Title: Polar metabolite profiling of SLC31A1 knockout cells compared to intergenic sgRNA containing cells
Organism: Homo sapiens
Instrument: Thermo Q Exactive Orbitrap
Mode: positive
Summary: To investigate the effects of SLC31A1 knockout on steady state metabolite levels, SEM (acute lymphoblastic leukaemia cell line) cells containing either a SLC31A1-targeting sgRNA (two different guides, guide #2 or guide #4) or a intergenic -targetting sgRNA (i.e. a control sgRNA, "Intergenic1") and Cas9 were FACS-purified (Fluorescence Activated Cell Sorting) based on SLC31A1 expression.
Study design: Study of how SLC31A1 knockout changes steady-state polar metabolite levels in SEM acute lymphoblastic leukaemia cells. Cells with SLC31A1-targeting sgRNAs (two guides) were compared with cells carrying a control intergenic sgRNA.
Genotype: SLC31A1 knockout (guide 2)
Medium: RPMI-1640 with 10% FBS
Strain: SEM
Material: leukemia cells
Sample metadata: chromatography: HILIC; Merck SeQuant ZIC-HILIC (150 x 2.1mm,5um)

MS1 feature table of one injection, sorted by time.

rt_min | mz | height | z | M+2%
9.40 | 316.982 | 1.4e5 | - | -
9.40 | 216.063 | 1.2e5 | - | -
9.40 | 191.055 | 1.2e5 | - | -
9.42 | 173.044 | 7.7e5 | - | -
9.42 | 148.004 | 5.7e5 | - | -
9.42 | 523.047 | 1.6e5 | - | -
9.42 | 208.081 | 1.2e5 | - | -
9.42 | 201.087 | 1.1e5 | - | -
9.42 | 82.065 | 1.1e5 | - | -
9.44 | 251.036 | 2.6e5 | - | -
9.44 | 389.177 | 2.1e5 | - | -
9.44 | 212.103 | 2.0e5 | - | -
9.44 | 163.050 | 2.0e5 | - | -
9.44 | 420.014 | 1.5e5 | - | -
9.44 | 143.082 | 1.4e5 | - | -
9.44 | 161.044 | 1.3e5 | - | -
9.44 | 329.193 | 1.1e5 | - | -
9.44 | 181.061 | 1.1e5 | - | -
9.44 | 211.012 | 1.1e5 | - | -
9.44 | 387.198 | 1.1e5 | - | -
9.44 | 189.087 | 1.0e5 | - | -
9.44 | 191.111 | 9.7e4 | - | -
9.46 | 231.097 | 2.8e5 | - | -
9.46 | 74.023 | 2.2e5 | - | -
9.46 | 171.017 | 2.0e5 | - | -
9.46 | 213.037 | 1.7e5 | - | -
9.46 | 125.038 | 1.4e5 | - | -
9.46 | 134.058 | 1.3e5 | - | -
9.46 | 211.038 | 1.3e5 | - | -
9.46 | 230.044 | 1.2e5 | - | -
9.48 | 116.034 | 6.8e5 | - | -
9.48 | 88.039 | 3.3e5 | - | -
9.48 | 129.102 | 2.1e5 | - | -
9.48 | 280.045 | 2.0e5 | - | -
9.48 | 344.065 | 1.7e5 | - | -
9.48 | 217.082 | 1.5e5 | - | -
9.48 | 176.103 | 1.5e5 | - | -
9.48 | 268.103 | 1.4e5 | - | -
9.48 | 260.076 | 1.0e5 | - | -
9.48 | 153.066 | 9.8e4 | - | -
9.48 | 276.155 | 9.5e4 | - | -
9.48 | 357.063 | 9.5e4 | - | -
9.50 | 473.119 | 6.9e5 | 1 | -
9.50 | 342.102 | 6.5e5 | 1 | -
9.50 | 177.025 | 2.0e5 | - | -
9.50 | 157.061 | 1.6e5 | - | -
9.50 | 306.060 | 1.2e5 | - | -
9.50 | 76.076 | 1.1e5 | - | -
9.50 | 212.080 | 1.0e5 | - | -
9.50 | 190.011 | 1.0e5 | - | -
9.50 | 207.047 | 9.9e4 | - | -
9.52 | 144.982 | 1.0e6 | - | -
9.52 | 199.071 | 2.7e5 | - | -
9.52 | 161.096 | 2.2e5 | - | -
9.52 | 324.071 | 2.1e5 | - | -
9.52 | 143.034 | 1.9e5 | - | -
9.52 | 250.988 | 1.7e5 | - | -
9.52 | 365.105 | 1.3e5 | - | -
9.52 | 182.084 | 1.3e5 | - | -
9.52 | 72.044 | 1.2e5 | - | -
9.52 | 247.045 | 9.5e4 | - | -
9.54 | 128.071 | 1.8e5 | - | -
9.54 | 191.066 | 1.6e5 | - | -
9.54 | 125.107 | 1.1e5 | - | -
9.54 | 158.081 | 1.0e5 | - | -
9.56 | 172.060 | 9.7e5 | 1 | -
9.56 | 101.060 | 8.6e5 | - | -
9.56 | 180.087 | 3.2e5 | - | -
9.56 | 347.058 | 3.1e5 | - | -
9.56 | 247.092 | 3.0e5 | - | -
9.56 | 228.027 | 2.2e5 | - | -
9.56 | 431.079 | 1.7e5 | - | -
9.56 | 160.181 | 1.5e5 | - | -
9.56 | 255.058 | 1.4e5 | - | -
9.56 | 277.053 | 1.2e5 | - | -
9.56 | 333.107 | 1.1e5 | - | -
9.58 | 245.077 | 4.4e5 | - | -
9.58 | 100.076 | 3.2e5 | - | -
9.58 | 285.069 | 2.6e5 | - | -
9.58 | 361.171 | 1.8e5 | - | -
9.58 | 125.023 | 1.4e5 | - | -
9.58 | 134.045 | 1.3e5 | - | -
9.58 | 227.148 | 1.3e5 | - | -
9.58 | 155.034 | 1.2e5 | - | -
9.58 | 319.063 | 1.1e5 | - | -
9.58 | 211.071 | 1.1e5 | - | -
9.60 | 263.074 | 6.8e5 | - | -
9.60 | 201.039 | 3.2e5 | - | -
9.60 | 144.066 | 2.2e5 | - | -
9.60 | 238.092 | 2.0e5 | - | -
9.60 | 254.087 | 1.2e5 | - | -
9.60 | 170.117 | 1.1e5 | - | -
9.60 | 262.144 | 1.0e5 | - | -
9.61 | 203.114 | 9.8e5 | 1 | -
9.61 | 162.076 | 8.2e5 | - | -
9.61 | 166.071 | 5.9e5 | - | -
9.61 | 129.139 | 5.7e5 | - | -
9.61 | 228.050 | 1.3e5 | - | -
9.61 | 302.098 | 1.0e5 | - | -
9.63 | 229.082 | 7.1e5 | 1 | -
